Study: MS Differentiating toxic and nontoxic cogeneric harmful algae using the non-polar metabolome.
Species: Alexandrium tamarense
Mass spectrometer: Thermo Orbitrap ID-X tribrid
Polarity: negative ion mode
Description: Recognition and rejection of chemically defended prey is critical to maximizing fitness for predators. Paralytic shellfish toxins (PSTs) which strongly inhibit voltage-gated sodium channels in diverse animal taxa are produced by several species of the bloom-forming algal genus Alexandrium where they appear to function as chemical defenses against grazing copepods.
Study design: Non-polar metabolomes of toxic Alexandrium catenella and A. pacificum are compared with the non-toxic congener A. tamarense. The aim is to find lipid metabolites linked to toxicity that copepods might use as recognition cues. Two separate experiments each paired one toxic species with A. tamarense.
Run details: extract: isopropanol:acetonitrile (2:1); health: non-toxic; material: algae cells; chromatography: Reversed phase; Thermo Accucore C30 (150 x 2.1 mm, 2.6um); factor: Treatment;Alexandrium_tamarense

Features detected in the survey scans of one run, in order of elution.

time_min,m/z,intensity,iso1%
2.48,910.569,2.6e5,44
2.48,695.453,2.2e5,36
2.48,842.583,2.1e5,-
2.48,903.525,1.9e5,42
2.48,441.203,1.8e5,-
2.48,405.268,1.7e5,-
2.48,373.010,1.5e5,-
2.48,259.002,1.4e5,-
2.48,355.019,1.3e5,-
2.48,509.422,1.2e5,-
2.48,935.502,1.0e5,-
2.48,333.018,9.7e4,-
2.48,929.360,9.7e4,-
2.48,930.363,9.5e4,-
2.48,757.486,9.3e4,-
2.48,1466.973,8.8e4,-
2.48,247.000,8.7e4,-
2.48,684.420,7.9e4,-
2.48,587.013,7.5e4,-
2.48,755.470,2.1e5,55
2.48,778.496,1.1e5,-
2.48,1135.570,9.4e4,81
2.48,872.575,9.1e4,-
2.48,241.011,8.8e4,-
2.49,701.402,4.6e5,43
2.49,930.575,2.6e5,67
2.49,487.020,1.2e5,-
2.49,1665.958,1.1e5,-
2.50,841.580,4.4e5,-
2.50,657.375,2.9e5,34
2.50,742.444,2.8e5,39
2.50,595.421,2.4e5,40
2.50,913.601,1.9e5,67
2.50,683.416,1.7e5,-
2.50,1299.639,1.6e5,86
2.50,631.396,1.3e5,-
2.50,548.361,1.3e5,-
2.50,857.575,1.2e5,-
2.50,485.349,1.1e5,-
2.50,387.026,9.8e4,-
2.50,524.278,8.2e4,-
2.50,417.017,7.6e4,-
2.50,929.542,7.6e4,-
2.51,744.454,3.1e5,39
2.51,830.543,2.3e5,48
2.51,897.570,1.9e5,70
2.51,781.420,1.7e5,53
2.51,856.437,1.1e5,-
2.51,404.269,1.1e5,-
2.51,912.559,1.0e5,-
2.51,683.391,1.0e5,-
2.51,513.381,9.7e4,-
2.52,953.047,1.2e5,-
2.52,586.312,9.7e4,-
2.52,881.575,8.8e4,-
2.52,881.636,8.7e4,-
2.52,268.986,8.0e4,-
2.52,518.326,8.0e4,-
2.52,569.022,7.8e4,-
2.53,327.290,4.2e5,19
2.53,962.637,3.4e5,65
2.53,898.606,2.3e5,74
2.53,311.259,1.6e5,-
2.53,815.508,1.6e5,66
2.53,481.427,1.3e5,-
2.53,405.017,1.2e5,-
2.53,308.998,1.1e5,-
2.53,659.391,1.1e5,-
2.53,667.422,9.9e4,-
2.53,180.989,9.2e4,-
2.53,1019.590,9.0e4,-
2.53,789.493,8.1e4,-
2.53,401.005,8.1e4,-
2.53,833.423,8.1e4,-
2.53,451.039,7.5e4,-
2.54,1029.569,3.7e5,71
2.54,772.454,3.2e5,54
2.54,772.501,3.0e5,65
2.54,951.553,2.9e5,50
2.54,345.104,1.3e5,-
2.54,488.266,1.2e5,-
2.54,840.442,1.2e5,-
2.54,776.383,1.1e5,-
2.54,803.495,1.0e5,-
2.54,551.034,7.8e4,-
2.54,609.294,7.6e4,-
2.54,978.572,7.5e4,-
2.55,1137.586,3.8e5,61
2.55,876.585,3.5e5,-
2.55,541.308,2.7e5,32
2.55,874.569,2.6e5,41
2.55,917.542,2.5e5,52
2.55,655.442,1.6e5,-
2.55,1565.964,1.6e5,-
2.55,671.391,1.5e5,-
2.55,819.490,1.5e5,59
2.55,880.595,1.3e5,-
2.55,961.582,1.3e5,91
2.55,521.328,9.2e4,-
2.55,871.591,9.2e4,-
2.55,469.030,8.9e4,-
2.55,433.012,8.4e4,-
2.55,369.035,7.8e4,-
2.56,961.518,3.7e5,56
2.56,499.365,3.4e5,-
2.56,299.099,2.6e5,-
2.56,641.107,9.3e4,-
2.56,763.392,8.2e4,-
2.57,684.451,2.1e5,39
2.57,903.657,1.3e5,65
2.57,981.583,1.2e5,77
2.57,801.501,1.2e5,-
2.57,509.369,1.0e5,-
2.57,273.017,9.7e4,-
2.57,485.433,9.4e4,-
2.57,878.595,8.8e4,-
2.57,693.412,8.7e4,-
2.57,327.254,8.1e4,-
2.58,927.512,3.2e5,52
2.58,685.407,1.6e5,-
2.58,882.559,1.5e5,-
2.58,1623.923,1.4e5,112
2.58,685.433,1.1e5,-
2.58,912.589,1.0e5,-
2.58,727.418,8.9e4,-
2.58,955.576,8.1e4,-
2.59,990.507,1.8e5,67
2.59,868.507,1.6e5,56
2.59,613.385,1.4e5,54
2.59,641.380,1.3e5,-
2.59,681.413,1.1e5,-
2.59,653.380,1.0e5,-
2.59,483.417,1.0e5,-
2.59,584.359,8.4e4,-
2.59,838.552,8.2e4,-
2.59,1712.959,7.6e4,-
2.60,1685.941,2.6e5,75
2.60,977.600,1.5e5,59
2.60,831.491,1.5e5,58
2.60,895.552,1.3e5,72
2.60,655.421,1.3e5,-
2.60,299.259,1.1e5,-
2.60,642.384,1.1e5,-
2.60,785.506,9.5e4,-
2.60,920.550,8.9e4,-
2.60,767.510,8.6e4,-
2.60,986.514,8.4e4,-
2.60,903.514,7.8e4,-
2.60,1856.030,2.9e5,105
2.60,423.384,2.3e5,-
2.60,890.601,1.5e5,58
2.60,681.458,1.4e5,-
2.60,1971.027,9.2e4,-
2.60,479.091,8.7e4,-
2.60,1566.967,7.9e4,-
2.60,739.418,7.8e4,-
2.61,767.450,4.3e5,38
2.61,475.328,3.4e5,24
2.61,911.585,2.2e5,-
2.61,477.344,1.7e5,-
2.61,1033.575,1.7e5,55
2.61,655.396,1.6e5,35
2.61,573.355,1.3e5,-
2.61,896.590,1.1e5,-
2.61,855.559,9.9e4,-
2.61,543.316,9.5e4,-
2.61,583.038,9.3e4,-
2.61,473.004,9.2e4,-
2.61,336.992,9.1e4,-
2.61,300.992,8.2e4,-
2.62,459.363,3.9e5,-
2.62,1162.920,2.4e5,23
2.62,499.322,1.7e5,-
2.62,854.583,1.6e5,-
2.62,377.312,1.5e5,-
2.62,619.345,1.1e5,-
2.62,156.981,1.0e5,-
2.62,1212.917,9.6e4,-
2.62,984.499,9.0e4,-
2.63,375.315,4.4e5,-
2.63,1905.050,4.1e5,-
2.63,159.975,2.5e5,-
2.63,1859.048,1.7e5,-
2.63,729.178,1.6e5,-
2.63,886.554,1.2e5,54
2.63,493.427,1.2e5,-
2.63,439.391,9.4e4,-
2.63,1801.055,8.5e4,-
2.64,1045.527,3.3e5,-
2.64,1014.535,3.1e5,70
2.64,664.479,2.7e5,49
2.64,773.448,1.7e5,54
2.64,812.468,8.5e4,-
2.65,1091.516,2.5e5,-
2.65,735.450,1.4e5,-
2.65,899.586,1.4e5,-
2.65,900.589,1.4e5,-
2.65,967.907,1.0e5,-
2.65,244.011,1.0e5,-
2.66,929.509,4.0e5,38
